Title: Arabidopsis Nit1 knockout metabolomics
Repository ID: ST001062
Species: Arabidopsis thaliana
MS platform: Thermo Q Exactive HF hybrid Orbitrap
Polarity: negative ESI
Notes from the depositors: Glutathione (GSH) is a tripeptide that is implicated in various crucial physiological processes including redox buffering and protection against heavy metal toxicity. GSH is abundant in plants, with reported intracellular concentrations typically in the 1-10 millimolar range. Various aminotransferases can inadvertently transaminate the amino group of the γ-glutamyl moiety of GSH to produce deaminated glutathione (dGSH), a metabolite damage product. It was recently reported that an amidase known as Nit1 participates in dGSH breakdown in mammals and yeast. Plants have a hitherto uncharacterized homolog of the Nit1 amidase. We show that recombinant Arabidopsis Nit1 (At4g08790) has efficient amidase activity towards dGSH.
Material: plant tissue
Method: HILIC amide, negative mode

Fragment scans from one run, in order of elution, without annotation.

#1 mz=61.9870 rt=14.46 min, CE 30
**s, over 50%** 61.9870

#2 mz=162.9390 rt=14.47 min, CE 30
**s, over 50%** 61.9870
**w, up to 15%** 116.9200

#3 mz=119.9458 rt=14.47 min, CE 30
**s, over 50%** 61.9870

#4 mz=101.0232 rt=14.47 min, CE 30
**s, over 50%** 73.0282
**m, 15 to 50%** 101.0234

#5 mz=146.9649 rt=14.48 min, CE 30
**s, over 50%** 61.9870

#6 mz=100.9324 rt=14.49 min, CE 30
**s, over 50%** 100.9324
**w, up to 15%** 73.0281 71.0124 59.0127

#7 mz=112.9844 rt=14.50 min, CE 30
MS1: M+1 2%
**s, over 50%** 72.4684 68.9946 63.5714 51.8595

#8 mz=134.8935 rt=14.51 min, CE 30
**s, over 50%** 134.8936
**w, up to 15%** 75.0073

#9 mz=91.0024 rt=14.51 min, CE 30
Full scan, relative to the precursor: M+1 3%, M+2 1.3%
**s, over 50%** 84.3597 59.5262

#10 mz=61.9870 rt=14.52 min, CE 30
**s, over 50%** 61.9870

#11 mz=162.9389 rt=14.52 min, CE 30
**s, over 50%** 61.9870

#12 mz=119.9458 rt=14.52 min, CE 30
**s, over 50%** 61.9870

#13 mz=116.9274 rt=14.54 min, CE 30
**s, over 50%** 116.9274
**m, 15 to 50%** 99.9245
**w, up to 15%** 73.0280

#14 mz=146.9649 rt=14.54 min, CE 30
**s, over 50%** 61.9870

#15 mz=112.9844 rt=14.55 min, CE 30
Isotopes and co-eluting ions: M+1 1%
**s, over 50%** 100.8414 90.2944 68.9947 65.2598 61.3164 56.5750 56.1475 54.7301 51.3483
**m, 15 to 50%** 60.4307

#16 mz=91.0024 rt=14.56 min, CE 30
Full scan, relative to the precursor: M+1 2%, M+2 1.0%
**s, over 50%** 83.0502 56.3393

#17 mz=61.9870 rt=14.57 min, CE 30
**s, over 50%** 61.9870

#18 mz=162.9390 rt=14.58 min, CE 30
**s, over 50%** 61.9870

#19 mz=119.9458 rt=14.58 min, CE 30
**s, over 50%** 61.9870

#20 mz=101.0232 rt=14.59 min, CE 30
**s, over 50%** 73.0281
**m, 15 to 50%** 101.0230 81.9428 59.0126

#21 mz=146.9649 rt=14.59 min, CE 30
**s, over 50%** 61.9870

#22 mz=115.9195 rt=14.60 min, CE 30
**s, over 50%** 115.9199
**m, 15 to 50%** 65.4063

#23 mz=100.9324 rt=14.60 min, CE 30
**s, over 50%** 100.9324
**w, up to 15%** 73.0281 59.0126 57.0334

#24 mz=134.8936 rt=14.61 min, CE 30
**s, over 50%** 134.8936
**w, up to 15%** 123.0531

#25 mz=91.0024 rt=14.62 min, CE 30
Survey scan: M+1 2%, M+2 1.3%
**s, over 50%** 85.0007 80.2291 59.7108 57.7102 52.6097

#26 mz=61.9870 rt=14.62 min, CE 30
**s, over 50%** 61.9870

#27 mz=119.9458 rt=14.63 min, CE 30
**s, over 50%** 61.9870

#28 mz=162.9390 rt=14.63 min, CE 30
**s, over 50%** 61.9870

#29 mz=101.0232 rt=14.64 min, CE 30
**s, over 50%** 73.0282
**m, 15 to 50%** 80.8744 59.0125 51.0787

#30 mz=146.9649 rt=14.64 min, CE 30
**s, over 50%** 61.9870

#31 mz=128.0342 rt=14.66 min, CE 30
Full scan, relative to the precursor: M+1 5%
**s, over 50%** 128.0342
**w, up to 15%** 124.8739 87.0965 82.0289 65.0406 60.9618

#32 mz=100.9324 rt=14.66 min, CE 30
**s, over 50%** 100.9323
**w, up to 15%** 77.8959 75.9735 73.0280 59.0124 51.0344

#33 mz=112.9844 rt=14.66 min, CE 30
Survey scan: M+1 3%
**s, over 50%** 94.4658 88.9564 85.3345 85.2532 84.1342 68.9946 56.4788

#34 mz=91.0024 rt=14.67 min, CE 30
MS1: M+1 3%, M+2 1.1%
**s, over 50%** 87.8594 73.4805 63.6383

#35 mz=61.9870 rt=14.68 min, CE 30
**s, over 50%** 61.9870

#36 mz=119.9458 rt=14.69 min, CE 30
**s, over 50%** 61.9870

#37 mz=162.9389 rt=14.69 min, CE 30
**s, over 50%** 61.9870
**w, up to 15%** 116.9200

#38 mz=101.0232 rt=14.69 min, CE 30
**s, over 50%** 101.0235 73.0284 61.9922

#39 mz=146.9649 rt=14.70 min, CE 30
**s, over 50%** 61.9870

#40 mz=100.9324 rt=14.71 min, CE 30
**s, over 50%** 100.9324
**w, up to 15%** 73.0280 59.0125

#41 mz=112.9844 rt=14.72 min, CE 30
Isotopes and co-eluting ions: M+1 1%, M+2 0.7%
**s, over 50%** 74.3726 68.9945

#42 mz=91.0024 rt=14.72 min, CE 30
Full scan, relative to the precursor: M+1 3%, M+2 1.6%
**s, over 50%** 87.4683 84.1908 70.0618 65.1695 50.0131

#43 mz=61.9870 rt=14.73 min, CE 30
**s, over 50%** 61.9870

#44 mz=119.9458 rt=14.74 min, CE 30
**s, over 50%** 61.9870

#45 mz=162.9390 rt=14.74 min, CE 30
**s, over 50%** 61.9870

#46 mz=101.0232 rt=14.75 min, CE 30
**s, over 50%** 73.0281
**m, 15 to 50%** 101.0235 74.9007 59.0124

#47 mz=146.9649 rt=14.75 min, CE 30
**s, over 50%** 61.9870

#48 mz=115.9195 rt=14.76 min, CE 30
**s, over 50%** 115.9197
**m, 15 to 50%** 62.0587

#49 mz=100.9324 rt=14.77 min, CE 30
**s, over 50%** 100.9324
**w, up to 15%** 73.0282 67.0850 59.0126

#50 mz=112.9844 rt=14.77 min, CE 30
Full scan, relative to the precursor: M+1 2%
**s, over 50%** 68.9944
**m, 15 to 50%** 96.7692 64.6030 58.5215

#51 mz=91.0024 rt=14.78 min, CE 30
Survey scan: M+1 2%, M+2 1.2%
**s, over 50%** 58.4581 56.9091
